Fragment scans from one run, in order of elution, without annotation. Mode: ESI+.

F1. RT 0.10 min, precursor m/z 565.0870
{"mz": [195.036, 217.017, 268.949, 310.997, 329.008, 371.055, 565.080], "intensity": [268, 175, 26, 72, 146, 999, 48]}

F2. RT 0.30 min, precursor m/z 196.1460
{"mz": [69.962, 71.941, 88.937, 92.932, 113.950, 115.955, 116.968, 117.971, 131.961, 134.977, 135.982, 141.957, 152.989, 153.992, 154.096, 154.977, 172.987, 196.144], "intensity": [78, 44, 239, 42, 87, 38, 999, 986, 175, 37, 40, 132, 57, 50, 98, 684, 166, 176]}

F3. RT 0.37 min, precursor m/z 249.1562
{"mz": [112.897, 114.893, 150.101, 150.975, 153.066, 166.950, 170.092, 180.112, 197.138, 204.122, 212.102, 224.104, 229.154, 241.129], "intensity": [44, 97, 22, 39, 68, 282, 142, 34, 43, 66, 26, 47, 43, 999]}

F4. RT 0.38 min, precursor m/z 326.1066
{"mz": [159.026, 185.959, 186.995, 192.014, 193.019, 207.990, 208.993, 209.015, 241.129, 243.989, 244.077, 263.113, 265.944, 268.827, 269.111, 291.072, 291.113, 291.133], "intensity": [999, 588, 183, 779, 213, 221, 220, 152, 253, 120, 165, 395, 312, 280, 752, 876, 163, 229]}

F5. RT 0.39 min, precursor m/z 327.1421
{"mz": [112.894, 151.947, 159.026, 168.947, 185.957, 186.990, 192.015, 193.008, 201.935, 207.986, 228.951, 244.084, 263.112, 265.947, 268.831, 269.117, 291.069, 291.093], "intensity": [290, 165, 231, 174, 273, 146, 426, 334, 455, 567, 263, 167, 520, 240, 303, 307, 999, 250]}

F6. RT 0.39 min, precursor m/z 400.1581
{"mz": [136.939, 137.943, 192.015, 201.933, 203.930, 218.942, 219.946, 234.915, 235.918, 263.110, 291.076, 300.946, 301.907, 301.950, 302.068, 316.920, 317.924, 318.045], "intensity": [999, 436, 182, 991, 970, 533, 658, 161, 147, 155, 188, 280, 474, 993, 142, 178, 499, 431]}

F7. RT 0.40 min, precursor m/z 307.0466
{"mz": [136.940, 166.947, 174.894, 175.001, 201.935, 202.935, 202.969, 207.989, 208.967, 208.990, 209.019, 218.942, 224.989, 300.948, 300.986, 301.068, 301.108, 307.044], "intensity": [27, 27, 21, 90, 26, 23, 111, 45, 42, 66, 22, 692, 28, 358, 17, 285, 21, 999]}

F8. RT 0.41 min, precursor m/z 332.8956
{"mz": [136.940, 212.870, 234.917, 307.046, 310.847, 332.895], "intensity": [999, 21, 990, 32, 21, 200]}

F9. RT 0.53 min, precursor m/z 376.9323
{"mz": [112.896, 114.892, 136.939, 153.067, 170.093, 197.141, 201.932, 212.105, 224.105, 241.131, 256.966, 274.972, 278.952, 284.139, 284.200, 284.232, 294.928, 376.932], "intensity": [117, 33, 109, 32, 160, 61, 50, 56, 149, 999, 38, 36, 101, 277, 44, 37, 253, 321]}

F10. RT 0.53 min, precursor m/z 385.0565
{"mz": [136.941, 212.849, 224.100, 241.131, 274.976, 278.962, 284.139, 294.933, 303.053, 325.033, 376.935, 376.986, 377.065, 377.129, 377.168, 377.199, 377.236, 385.054], "intensity": [446, 137, 121, 999, 117, 101, 434, 309, 444, 327, 455, 177, 186, 258, 148, 117, 145, 895]}

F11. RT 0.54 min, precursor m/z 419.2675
{"mz": [160.903, 241.132, 284.133, 294.928, 303.060, 305.055, 325.038, 376.931, 385.048, 385.161, 385.190, 387.009, 387.042, 387.097, 387.129, 387.141, 387.177, 419.268], "intensity": [60, 155, 60, 71, 148, 62, 88, 60, 206, 108, 100, 91, 65, 118, 58, 154, 999, 509]}

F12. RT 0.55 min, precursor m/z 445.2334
{"mz": [59.063, 341.011, 355.264, 426.140, 445.234], "intensity": [452, 19, 26, 537, 999]}

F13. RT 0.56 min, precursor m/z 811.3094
{"mz": [184.154, 319.144, 336.169, 353.196, 425.136, 426.140, 445.235, 488.186, 505.211, 811.308], "intensity": [21, 33, 74, 56, 999, 20, 171, 32, 231, 68]}

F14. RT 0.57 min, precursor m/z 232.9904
{"mz": [147.115, 150.974, 151.112, 170.094, 175.148, 193.158, 210.186, 211.132, 211.170, 214.183, 228.104, 228.121, 228.164, 228.197, 232.992], "intensity": [11, 9, 8, 12, 150, 102, 12, 15, 97, 18, 8, 34, 24, 336, 999]}

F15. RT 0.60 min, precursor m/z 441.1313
{"mz": [281.139, 295.122, 387.181, 397.213, 406.203, 409.008, 409.161, 415.213, 432.197, 432.239, 432.301, 441.129], "intensity": [110, 29, 78, 48, 113, 26, 212, 999, 31, 299, 20, 351]}

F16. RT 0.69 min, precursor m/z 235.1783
{"mz": [57.071, 58.068, 86.097, 136.939, 149.024, 149.058, 156.998, 175.119, 179.108, 235.181], "intensity": [44, 35, 817, 93, 76, 301, 18, 29, 39, 999]}

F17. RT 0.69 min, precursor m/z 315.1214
{"mz": [59.063, 105.034, 149.023, 149.059, 187.111, 232.990, 235.181, 254.979], "intensity": [24, 60, 49, 999, 27, 110, 541, 21]}

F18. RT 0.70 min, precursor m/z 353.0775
{"mz": [59.065, 146.870, 148.889, 149.059, 187.114, 195.040, 232.988, 233.005, 235.181, 250.995, 254.974, 270.943, 293.007, 315.205, 315.238, 315.281, 335.286, 353.080], "intensity": [83, 17, 43, 563, 42, 27, 154, 22, 449, 38, 65, 51, 66, 139, 26, 26, 70, 999]}

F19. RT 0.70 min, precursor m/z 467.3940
{"mz": [59.064, 149.063, 235.180, 254.976, 278.951, 293.002, 311.014, 315.198, 315.216, 353.079, 353.191, 353.211, 436.936, 437.195, 437.236, 437.277, 437.354, 467.395], "intensity": [162, 45, 111, 50, 35, 27, 110, 77, 28, 651, 88, 59, 136, 999, 114, 147, 44, 261]}

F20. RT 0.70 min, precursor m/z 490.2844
{"mz": [235.180, 335.206, 341.178, 353.077, 353.285, 373.146, 388.165, 430.189, 437.159, 437.192, 437.276, 446.220, 467.207, 467.234, 467.272, 467.354, 467.398, 490.285], "intensity": [69, 15, 15, 204, 15, 20, 24, 34, 25, 304, 49, 34, 81, 26, 48, 44, 73, 999]}

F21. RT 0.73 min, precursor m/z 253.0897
{"mz": [59.063, 88.938, 116.968, 134.979, 195.035, 253.090], "intensity": [490, 20, 371, 32, 999, 47]}

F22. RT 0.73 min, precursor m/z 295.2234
{"mz": [116.968, 151.111, 161.131, 179.142, 195.035, 237.083, 253.092, 277.215, 295.226], "intensity": [65, 27, 20, 46, 999, 244, 35, 133, 40]}

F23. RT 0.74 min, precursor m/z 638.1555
{"mz": [161.134, 179.144, 195.036, 231.212, 237.083, 241.192, 253.095, 270.925, 277.185, 277.218, 295.129, 295.155, 295.211, 295.228, 521.138, 594.164, 626.146, 638.154], "intensity": [34, 31, 999, 24, 419, 24, 51, 21, 41, 281, 24, 32, 27, 93, 84, 87, 35, 195]}

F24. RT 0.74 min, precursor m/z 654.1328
{"mz": [179.139, 195.036, 231.211, 237.082, 253.093, 277.216, 295.220, 498.143, 521.149, 535.166, 537.119, 594.167, 610.138, 612.178, 616.179, 638.142, 638.154, 654.128], "intensity": [45, 999, 46, 606, 96, 502, 104, 101, 304, 52, 52, 166, 414, 56, 217, 57, 76, 604]}

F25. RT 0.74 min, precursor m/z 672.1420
{"mz": [195.036, 237.081, 277.219, 295.227, 537.115, 555.169, 594.171, 610.111, 610.142, 610.184, 612.169, 614.179, 616.178, 617.177, 642.140, 654.133, 656.168, 672.143], "intensity": [54, 42, 37, 19, 19, 24, 20, 19, 135, 19, 17, 544, 17, 41, 17, 365, 155, 999]}

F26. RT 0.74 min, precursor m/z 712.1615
{"mz": [277.213, 537.115, 555.169, 608.148, 610.146, 614.182, 616.185, 617.184, 619.184, 642.141, 652.135, 654.137, 656.172, 670.144, 672.140, 672.233, 712.160], "intensity": [32, 45, 30, 68, 170, 538, 34, 40, 22, 28, 161, 62, 101, 225, 999, 88, 227]}

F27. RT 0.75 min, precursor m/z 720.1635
{"mz": [555.155, 608.146, 610.137, 614.183, 616.176, 617.179, 652.112, 652.137, 656.159, 660.127, 670.146, 672.084, 672.142, 672.225, 678.153, 712.086, 712.160, 712.221], "intensity": [34, 82, 91, 433, 100, 45, 41, 58, 46, 97, 676, 48, 999, 65, 137, 49, 351, 35]}

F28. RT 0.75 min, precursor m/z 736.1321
{"mz": [608.147, 610.140, 614.181, 616.176, 617.179, 618.184, 640.155, 656.162, 670.152, 672.143, 676.118, 676.239, 678.154, 694.123, 712.162, 720.154, 720.198, 736.134], "intensity": [104, 77, 278, 171, 223, 423, 57, 44, 391, 432, 181, 132, 223, 293, 191, 181, 56, 999]}

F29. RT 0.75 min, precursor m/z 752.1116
{"mz": [537.119, 614.185, 616.176, 617.176, 618.180, 656.162, 670.142, 672.144, 676.246, 678.153, 680.090, 692.095, 694.123, 710.096, 712.161, 720.151, 736.135, 752.110], "intensity": [81, 151, 226, 216, 575, 86, 183, 317, 95, 132, 112, 98, 427, 136, 94, 107, 895, 999]}

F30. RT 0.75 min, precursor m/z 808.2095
{"mz": [608.062, 610.133, 614.181, 616.176, 617.179, 618.183, 648.094, 670.145, 672.141, 676.227, 678.156, 680.084, 694.128, 710.100, 720.159, 736.132, 752.109, 808.211], "intensity": [53, 46, 904, 284, 108, 269, 59, 105, 244, 58, 74, 127, 263, 204, 62, 438, 958, 999]}

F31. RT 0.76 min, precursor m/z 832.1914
{"mz": [557.164, 616.178, 810.207, 832.189], "intensity": [53, 999, 356, 145]}

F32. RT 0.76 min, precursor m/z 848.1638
{"mz": [521.137, 557.159, 594.176, 610.142, 616.175, 626.159, 638.146, 654.124, 656.167, 672.139, 676.233, 810.205, 832.186, 848.159], "intensity": [22, 44, 34, 55, 999, 23, 20, 61, 113, 45, 36, 431, 454, 751]}

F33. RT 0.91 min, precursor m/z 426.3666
{"mz": [59.063, 184.071, 285.172, 320.231, 350.303, 355.259, 409.262, 409.272, 409.314, 426.366], "intensity": [930, 38, 20, 29, 30, 61, 41, 24, 102, 999]}

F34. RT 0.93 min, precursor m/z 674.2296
{"mz": [555.168, 557.164, 614.181, 616.177, 674.230], "intensity": [30, 59, 336, 999, 205]}

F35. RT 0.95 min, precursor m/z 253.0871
{"mz": [59.063, 116.968, 134.979, 152.989, 195.036, 253.090], "intensity": [374, 292, 22, 22, 999, 71]}

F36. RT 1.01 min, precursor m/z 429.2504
{"mz": [59.063, 184.858, 195.035, 234.993, 268.263, 287.244, 310.994, 329.008, 340.960, 371.055, 371.330, 401.154, 401.204, 401.257, 401.282, 401.305, 401.342, 429.250], "intensity": [341, 34, 190, 31, 499, 31, 52, 76, 34, 453, 280, 34, 999, 56, 87, 102, 34, 772]}

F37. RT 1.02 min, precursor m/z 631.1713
{"mz": [195.037, 268.264, 371.054, 371.330, 401.207, 429.253, 429.315, 429.382, 496.159, 544.159, 555.172, 569.170, 569.188, 571.176, 572.167, 603.167, 614.182, 631.169], "intensity": [42, 76, 61, 25, 37, 139, 56, 25, 24, 58, 37, 27, 41, 23, 28, 133, 347, 999]}

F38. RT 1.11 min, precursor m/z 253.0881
{"mz": [59.063, 116.968, 134.978, 152.989, 195.036, 253.089], "intensity": [336, 265, 21, 26, 999, 55]}

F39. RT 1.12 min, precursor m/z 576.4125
{"mz": [184.073, 195.036, 253.086, 476.318, 494.326, 559.378, 576.414], "intensity": [489, 143, 24, 76, 999, 26, 94]}

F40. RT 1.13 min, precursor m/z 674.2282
{"mz": [498.152, 557.164, 614.181, 616.178, 674.229], "intensity": [29, 178, 152, 999, 125]}

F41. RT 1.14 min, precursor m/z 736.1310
{"mz": [557.165, 616.178, 617.182, 618.181, 674.233, 676.230, 734.252, 736.134], "intensity": [32, 999, 37, 113, 135, 41, 37, 104]}

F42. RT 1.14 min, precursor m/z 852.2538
{"mz": [616.178, 617.183, 618.184, 656.172, 674.233, 676.231, 694.133, 734.256, 736.132, 852.255], "intensity": [999, 110, 263, 25, 75, 83, 33, 21, 225, 438]}

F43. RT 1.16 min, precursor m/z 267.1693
{"mz": [57.071, 98.985, 149.022, 155.047, 155.055, 205.198, 209.043, 211.109, 267.172], "intensity": [52, 999, 684, 474, 112, 44, 89, 257, 323]}

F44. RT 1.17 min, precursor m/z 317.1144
{"mz": [98.977, 149.022, 180.970, 205.084, 214.954, 256.883, 256.968, 258.999, 274.276, 274.977, 276.031, 277.012, 279.092, 279.158, 279.175, 301.141, 301.214, 317.118], "intensity": [69, 848, 105, 104, 63, 83, 275, 97, 223, 151, 58, 58, 184, 162, 80, 999, 216, 245]}

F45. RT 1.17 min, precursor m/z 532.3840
{"mz": [177.114, 209.117, 237.222, 256.963, 274.283, 274.980, 279.158, 292.988, 301.141, 317.114, 317.206, 398.328, 403.250, 473.208, 515.363, 532.379], "intensity": [22, 34, 25, 32, 26, 39, 30, 30, 91, 24, 52, 999, 20, 69, 91, 131]}

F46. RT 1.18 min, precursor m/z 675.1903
{"mz": [184.074, 544.341, 558.166, 568.340, 614.180, 615.184, 616.177, 617.180], "intensity": [117, 131, 44, 334, 24, 188, 191, 999]}

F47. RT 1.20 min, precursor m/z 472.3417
{"mz": [399.252, 399.327, 442.353, 456.942, 457.302, 457.334, 472.342], "intensity": [80, 31, 999, 26, 103, 28, 175]}

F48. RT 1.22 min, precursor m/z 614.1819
{"mz": [385.274, 496.155, 520.341, 526.292, 555.169, 612.238, 614.181], "intensity": [444, 19, 33, 270, 141, 10, 999]}

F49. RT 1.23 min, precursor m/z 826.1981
{"mz": [385.274, 496.159, 526.298, 555.168, 614.181, 616.180, 632.170, 826.199], "intensity": [71, 27, 64, 153, 999, 44, 188, 265]}

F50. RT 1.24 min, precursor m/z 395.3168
{"mz": [59.065, 140.986, 146.873, 201.045, 204.983, 212.235, 233.987, 269.006, 291.164, 291.184, 293.002, 309.173, 312.199, 332.152, 332.255, 332.332, 334.988, 395.314], "intensity": [32, 16, 24, 40, 19, 74, 27, 29, 37, 22, 30, 112, 15, 48, 24, 638, 24, 999]}

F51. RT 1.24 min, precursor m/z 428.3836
{"mz": [59.063, 201.047, 212.237, 309.171, 331.303, 332.210, 332.257, 332.301, 332.331, 332.347, 394.067, 395.313, 395.351, 428.382], "intensity": [335, 21, 22, 57, 28, 28, 21, 28, 282, 40, 30, 999, 49, 255]}

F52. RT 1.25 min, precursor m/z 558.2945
{"mz": [162.955, 337.274, 395.315, 448.342, 483.247, 499.222, 542.321, 558.295], "intensity": [40, 92, 25, 999, 227, 196, 831, 787]}

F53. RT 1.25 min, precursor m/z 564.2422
{"mz": [162.957, 319.193, 337.208, 337.275, 448.343, 483.248, 499.223, 503.184, 541.360, 542.321, 558.167, 558.297, 564.243], "intensity": [52, 28, 25, 67, 704, 174, 294, 165, 25, 651, 46, 999, 136]}

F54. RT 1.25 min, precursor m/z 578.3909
{"mz": [184.073, 371.056, 372.063, 383.257, 448.344, 499.217, 499.238, 502.330, 503.188, 507.250, 520.341, 521.215, 542.319, 558.184, 558.298, 564.243, 566.320, 578.389], "intensity": [345, 26, 36, 42, 143, 36, 30, 36, 65, 352, 663, 26, 124, 27, 216, 45, 999, 81]}

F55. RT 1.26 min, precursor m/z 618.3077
{"mz": [184.073, 448.338, 499.146, 499.217, 500.152, 503.194, 507.251, 520.339, 523.220, 542.320, 558.170, 558.292, 559.167, 564.240, 566.324, 578.395, 582.295, 618.308], "intensity": [95, 55, 42, 34, 53, 35, 160, 454, 285, 58, 54, 164, 611, 41, 380, 35, 999, 652]}

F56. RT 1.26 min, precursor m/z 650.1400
{"mz": [520.340, 523.220, 558.166, 558.288, 559.171, 566.321, 582.294, 618.183, 618.308, 650.140], "intensity": [50, 25, 27, 31, 181, 39, 116, 999, 95, 143]}

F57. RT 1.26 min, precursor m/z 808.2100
{"mz": [500.160, 502.264, 520.341, 555.151, 558.164, 558.290, 559.168, 566.322, 582.296, 591.123, 614.182, 616.173, 618.182, 618.311, 618.373, 650.139, 808.211], "intensity": [21, 26, 45, 32, 28, 39, 153, 47, 102, 21, 783, 28, 999, 100, 22, 333, 776]}

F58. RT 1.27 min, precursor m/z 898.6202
{"mz": [557.165, 616.177, 810.209, 898.612], "intensity": [53, 999, 322, 126]}

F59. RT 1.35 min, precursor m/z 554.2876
{"mz": [184.073, 413.269, 526.329, 544.339, 554.288], "intensity": [100, 999, 51, 648, 642]}

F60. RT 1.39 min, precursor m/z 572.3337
{"mz": [184.073, 502.333, 520.342, 552.347, 570.355, 570.461, 572.336], "intensity": [838, 17, 101, 40, 846, 36, 999]}

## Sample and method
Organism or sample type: Rattus norvegicus
Study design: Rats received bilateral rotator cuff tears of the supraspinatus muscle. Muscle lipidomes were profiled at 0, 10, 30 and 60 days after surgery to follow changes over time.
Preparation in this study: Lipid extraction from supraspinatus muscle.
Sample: health: rotator cuff tear; time: 30 days after surgery; setting: left shoulder; material: supraspinatus muscle
Title: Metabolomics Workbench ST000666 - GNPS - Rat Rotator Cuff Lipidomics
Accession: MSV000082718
